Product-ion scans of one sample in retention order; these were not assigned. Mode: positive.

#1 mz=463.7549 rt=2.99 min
215.139 1000
202.085 305
230.073 284
243.133 255
185.093 235
110.071 221
298.151 209
187.107 208
197.126 206
129.101 205
332.172 199
173.094 196
201.123 192
216.139 191

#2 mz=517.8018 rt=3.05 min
517.803 1000
110.071 754
229.154 739
287.137 697
244.163 611
223.157 530
269.125 476
229.117 445
251.145 426
253.096 424
247.119 364
368.192 361
272.164 354
288.115 342

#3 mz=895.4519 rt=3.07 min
895.453 1000
693.359 293
694.362 153
483.216 93
203.102 90
892.447 87
676.331 56
369.178 54
677.337 54
413.241 52
665.347 48
453.279 42
466.200 41
651.287 40

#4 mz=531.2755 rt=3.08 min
129.100 1000
301.115 765
190.082 560
132.100 537
101.072 422
172.071 397
240.135 344
110.071 333
197.128 317
173.051 299
268.142 290
129.064 270
284.128 249
86.097 245

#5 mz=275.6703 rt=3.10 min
110.071 1000
120.081 545
124.084 470
235.118 252
108.045 224
162.102 208
207.126 193
186.031 188
213.118 168
209.096 160
169.132 155
181.105 141
201.124 140
204.039 139

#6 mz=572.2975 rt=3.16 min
229.153 1000
215.139 409
464.717 365
187.105 349
572.298 334
274.142 286
203.099 218
136.074 212
245.187 198
86.097 185
444.227 179
443.223 175
442.223 167
456.287 157

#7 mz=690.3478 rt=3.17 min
435.189 1000
185.128 257
690.348 177
506.224 177
268.128 148
688.362 135
436.191 134
251.106 132
399.172 129
256.166 126
185.093 106
417.183 99
320.128 95
157.096 89

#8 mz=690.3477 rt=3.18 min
435.189 1000
506.229 324
436.191 263
690.353 236
251.104 220
185.088 178
338.136 163
268.129 152
417.181 141
185.129 138
688.354 138
353.215 113
233.090 100
440.174 97

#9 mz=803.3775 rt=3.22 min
668.286 1000
686.296 840
803.369 702
415.253 554
559.306 454
555.205 312
669.285 305
650.277 299
687.298 251
472.276 243
424.218 231
573.216 218
801.425 200
640.293 193

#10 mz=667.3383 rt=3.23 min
230.113 1000
325.148 370
297.154 250
229.151 144
343.196 108
213.087 87
231.116 87
438.235 72
326.159 66
136.074 64
298.159 63
261.124 62
665.346 59
279.092 58

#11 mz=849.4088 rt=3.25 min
849.407 1000
502.252 121
348.168 84
230.117 66
229.157 44
503.253 39
808.005 39
847.466 36
371.159 35
831.403 31
110.072 31
846.449 28
560.256 27
662.307 27

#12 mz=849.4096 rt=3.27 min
849.408 1000
502.248 172
348.165 112
831.388 52
560.242 51
229.154 51
661.317 45
290.168 43
503.261 38
807.990 37
639.297 36
230.114 35
320.172 35
847.436 34

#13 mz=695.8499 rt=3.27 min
695.850 1000
244.093 717
357.175 451
613.328 385
514.264 382
215.137 303
674.843 239
674.348 229
438.229 223
217.121 221
564.240 212
693.318 203
226.079 193
515.260 183

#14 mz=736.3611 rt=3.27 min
736.367 1000
719.337 592
414.197 563
229.154 495
693.355 446
509.231 398
244.091 364
306.145 339
571.285 276
227.100 272
608.290 268
734.396 267
397.162 266
346.178 260

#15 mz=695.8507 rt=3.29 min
695.849 1000
244.092 661
357.178 643
613.342 426
684.367 395
667.335 378
215.137 330
574.309 317
514.262 304
497.239 301
216.097 296
351.204 250
574.805 247
614.334 241

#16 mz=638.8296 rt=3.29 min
414.232 1000
638.826 711
382.208 710
400.217 595
481.278 464
526.302 426
215.142 406
637.295 303
120.081 300
617.827 296
499.284 281
636.278 279
201.125 273
243.134 271

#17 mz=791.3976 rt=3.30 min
435.190 1000
791.396 328
436.195 242
506.226 169
286.177 156
357.212 107
286.143 69
417.177 52
339.201 48
642.346 45
251.112 40
338.136 40
399.169 39
619.309 39

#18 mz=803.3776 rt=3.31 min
803.376 1000
668.288 941
686.302 710
415.254 632
559.307 400
555.204 384
472.278 378
669.294 371
573.216 315
311.134 310
424.219 296
650.275 281
442.229 257
687.297 234

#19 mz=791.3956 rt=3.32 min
435.191 1000
791.392 352
436.195 273
286.176 244
506.231 121
357.212 100
173.092 81
251.110 71
541.295 60
329.220 58
417.174 52
788.417 48
189.087 47
268.126 47

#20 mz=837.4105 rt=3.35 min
837.409 1000
515.242 282
820.391 233
794.404 212
672.323 162
655.306 133
629.334 131
229.155 107
623.275 99
606.247 97
441.166 91
301.109 90
821.389 90
458.197 86

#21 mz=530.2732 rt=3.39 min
530.273 1000
229.155 419
229.121 217
110.071 198
201.123 134
171.113 126
243.168 121
400.214 121
215.142 114
279.137 111
268.147 107
227.178 106
228.136 106
287.133 104

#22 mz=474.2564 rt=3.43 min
229.155 1000
215.137 910
231.098 811
201.122 789
229.117 658
136.073 574
203.099 534
230.077 497
246.141 451
245.183 439
243.134 382
200.145 356
344.142 347
228.134 346

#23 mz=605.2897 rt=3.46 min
343.158 1000
201.122 754
229.118 696
230.078 585
200.139 489
228.133 461
217.079 456
263.140 447
359.121 405
315.159 404
86.098 380
245.072 379
197.127 365
110.073 364

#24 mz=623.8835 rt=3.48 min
623.881 1000
622.025 567
156.076 167
621.325 137
120.079 135
622.309 126
201.119 104
361.179 74
229.153 73
621.279 70
343.156 69
345.138 65
458.225 65
505.236 63

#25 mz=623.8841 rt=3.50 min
623.882 1000
622.026 904
346.142 232
233.163 227
156.077 213
263.138 211
622.323 209
621.326 208
358.163 177
201.123 167
361.177 149
505.232 148
508.270 137
390.203 135

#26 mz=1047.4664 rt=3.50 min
1047.461 1000
1045.538 63
522.250 46
787.331 38
488.275 37
431.214 35
1044.518 32
615.329 27
830.362 26
622.304 26
827.374 26
447.144 25
487.217 23
532.259 22

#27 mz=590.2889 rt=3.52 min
239.103 1000
136.075 880
182.081 824
439.230 633
421.220 322
350.135 302
229.154 258
263.139 254
340.159 247
368.145 242
215.138 230
293.111 228
243.129 227
193.095 217

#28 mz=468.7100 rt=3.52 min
136.075 1000
159.091 722
170.060 478
129.101 457
229.154 411
389.723 406
460.195 351
451.225 334
132.082 322
331.188 294
366.171 286
183.146 279
240.134 273
260.194 264

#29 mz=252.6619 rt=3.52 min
120.080 1000
129.102 438
224.174 217
84.079 166
152.139 158
225.178 149
197.161 134
103.052 83
166.084 72
120.118 65
93.068 57
120.145 56
150.050 54
121.086 53

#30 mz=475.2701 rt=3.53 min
231.096 1000
215.138 433
203.101 432
245.184 377
243.134 328
229.116 327
201.123 304
344.179 236
200.137 173
110.073 164
246.144 140
247.127 126
229.152 122
136.081 115

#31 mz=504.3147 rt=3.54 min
263.137 1000
129.100 177
215.137 164
201.121 155
264.143 135
120.082 119
159.089 82
230.076 80
197.127 75
229.151 73
231.094 71
229.116 69
136.076 69
110.070 62

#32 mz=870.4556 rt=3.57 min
628.329 1000
870.457 558
629.329 338
739.359 256
398.165 251
721.347 174
640.295 169
740.364 139
497.237 131
399.172 129
641.293 114
511.252 102
498.243 89
623.294 76

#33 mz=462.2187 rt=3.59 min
201.123 1000
173.128 821
263.139 820
150.057 752
86.098 381
215.136 299
132.098 271
155.080 261
133.033 248
110.071 236
171.111 232
431.232 229
339.202 226
120.081 224

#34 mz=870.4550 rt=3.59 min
628.328 1000
870.457 509
398.167 307
739.362 278
629.330 252
640.292 244
497.234 201
630.336 104
611.309 99
498.241 91
852.438 85
721.348 85
711.369 81
622.281 81

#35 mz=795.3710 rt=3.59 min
580.279 1000
581.280 414
795.367 412
419.157 320
518.226 300
300.137 281
384.186 245
617.294 213
678.283 198
412.189 189
793.393 176
201.124 172
312.165 171
367.166 168

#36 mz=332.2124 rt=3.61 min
235.118 1000
209.102 291
166.060 244
110.070 175
306.155 170
207.126 140
236.119 130
86.095 115
330.191 109
181.106 72
219.084 60
304.178 58
227.112 55
157.135 52

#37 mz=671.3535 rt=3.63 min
443.247 1000
227.101 977
326.171 885
199.107 305
444.253 271
187.144 212
201.121 173
110.070 124
228.105 124
298.172 120
217.155 117
425.233 114
229.154 109
229.120 107

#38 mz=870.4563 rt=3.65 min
628.329 1000
870.457 600
398.167 438
739.363 331
629.330 260
497.234 259
640.295 185
622.282 131
721.352 127
740.365 114
287.133 73
399.170 71
611.304 68
641.296 67

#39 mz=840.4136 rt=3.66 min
840.411 1000
602.312 199
197.128 196
310.210 166
374.207 150
229.155 144
503.253 90
531.226 90
531.201 89
645.272 89
473.278 87
603.317 85
741.346 81
293.118 81

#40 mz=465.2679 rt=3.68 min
201.125 1000
120.079 741
86.094 685
166.085 567
136.074 432
200.067 265
157.131 263
110.073 231
84.082 229
143.118 226
221.093 224
251.151 220
200.136 216
102.052 215

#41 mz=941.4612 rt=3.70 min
741.343 1000
941.461 692
742.345 486
503.249 224
374.204 169
531.208 145
574.324 124
703.369 122
211.144 96
504.251 94
411.259 88
560.273 73
375.210 68
293.113 63

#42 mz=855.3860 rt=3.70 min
855.381 1000
741.343 339
368.140 241
531.213 186
742.347 155
853.411 138
736.342 123
764.847 107
737.332 107
532.203 106
736.836 97
852.386 86
293.116 80
853.508 79

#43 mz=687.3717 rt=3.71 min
588.302 1000
687.369 879
197.127 552
229.154 373
169.133 367
522.291 358
423.224 323
589.303 295
215.139 241
326.164 219
227.101 210
424.225 192
324.153 190
395.230 188

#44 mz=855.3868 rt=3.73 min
855.386 1000
741.343 305
368.140 292
736.338 281
853.450 242
531.214 196
350.135 184
847.385 170
852.432 166
742.356 165
215.136 148
737.328 146
851.407 143
764.856 131

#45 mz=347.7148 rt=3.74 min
251.149 1000
110.070 696
223.154 572
344.168 270
178.132 248
302.160 175
224.158 154
233.142 145
252.151 139
268.174 135
132.100 124
138.067 101
242.149 86
345.179 84

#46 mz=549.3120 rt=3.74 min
369.177 1000
527.317 713
229.117 693
129.101 640
229.152 575
509.304 485
414.232 456
132.100 390
546.304 389
549.306 387
440.212 347
297.156 339
483.771 324
203.139 314

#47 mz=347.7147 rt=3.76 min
251.150 1000
223.154 709
110.071 634
344.170 273
302.159 272
178.133 240
86.095 233
233.140 154
120.081 126
303.166 103
132.100 81
252.153 78
136.075 73
268.178 73

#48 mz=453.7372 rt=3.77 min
230.075 1000
229.155 874
201.124 813
417.245 803
343.159 641
288.199 592
202.082 564
120.080 504
243.173 484
263.139 465
451.229 409
159.091 360
184.071 323
281.110 310

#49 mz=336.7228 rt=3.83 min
299.218 1000
214.130 473
197.105 422
327.212 341
206.063 298
120.079 292
282.192 264
300.224 209
247.087 197
215.134 184
86.097 170
136.073 168
169.107 154
132.099 148

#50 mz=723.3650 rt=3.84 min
185.164 1000
723.365 755
213.160 566
229.154 483
429.196 350
542.239 317
721.346 240
720.391 238
316.111 231
471.197 229
717.033 220
717.689 173
583.306 161
357.154 154

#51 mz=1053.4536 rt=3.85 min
1053.450 1000
833.377 270
964.401 254
704.322 198
834.364 148
965.426 101
966.423 89
478.195 87
576.273 83
512.311 78
835.359 71
705.326 70
389.154 57
1051.588 48

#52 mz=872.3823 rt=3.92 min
872.381 1000
861.629 45
861.375 31
870.372 25
279.130 24
870.615 24
861.125 24
868.393 21
843.880 20
870.870 20
844.127 19
869.499 17
843.367 17
511.258 16

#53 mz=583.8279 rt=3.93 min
229.153 1000
325.182 426
453.239 391
228.135 380
526.302 372
189.118 355
341.221 346
285.151 320
413.217 306
229.119 304
200.139 273
525.284 265
524.284 240
581.321 238

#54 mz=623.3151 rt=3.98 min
245.076 1000
358.161 463
227.065 203
120.079 140
217.081 130
246.077 123
215.138 112
185.164 112
411.220 111
359.168 81
199.072 79
229.150 76
200.139 73
458.226 69

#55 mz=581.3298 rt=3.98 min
581.327 1000
263.136 365
215.138 293
229.153 292
579.754 249
556.783 214
201.123 209
86.096 190
166.087 179
233.147 175
129.101 172
336.140 154
120.079 154
159.092 154

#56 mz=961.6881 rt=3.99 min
843.878 1000
843.631 976
843.383 834
844.134 720
473.239 544
844.382 386
487.307 216
488.311 203
844.637 202
474.250 194
215.143 165
843.142 164
961.681 143
959.483 122

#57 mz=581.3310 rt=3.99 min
581.336 1000
233.148 412
579.748 388
215.137 383
229.150 356
263.140 216
159.092 188
389.184 175
226.120 158
231.169 142
120.078 134
579.338 126
201.129 120
129.100 119

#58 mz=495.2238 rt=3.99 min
495.220 1000
396.153 917
201.123 457
120.082 272
299.102 187
110.069 178
86.098 153
397.151 131
263.137 111
215.134 110
227.104 109
229.118 104
395.166 99
235.112 99

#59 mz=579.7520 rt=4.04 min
579.750 1000
263.141 208
159.089 139
120.079 122
129.101 107
576.352 101
226.117 95
215.137 95
523.209 93
187.084 89
464.666 88
279.176 81
577.348 76
223.107 72

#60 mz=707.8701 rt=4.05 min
415.255 1000
707.865 965
413.240 646
576.300 528
640.322 524
583.782 459
231.173 366
592.786 363
284.194 352
640.823 319
295.164 285
562.321 278
243.135 268
641.325 262

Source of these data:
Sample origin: Homo sapiens
Acquired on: maXis
Study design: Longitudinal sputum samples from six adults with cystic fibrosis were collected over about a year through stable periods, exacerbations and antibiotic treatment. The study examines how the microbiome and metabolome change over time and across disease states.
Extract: ethyl acetate and methanol
Clinical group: cystic fibrosis
Method: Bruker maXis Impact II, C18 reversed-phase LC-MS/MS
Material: sputum
Dataset: Longitudinal CF Sputum Samples
MassIVE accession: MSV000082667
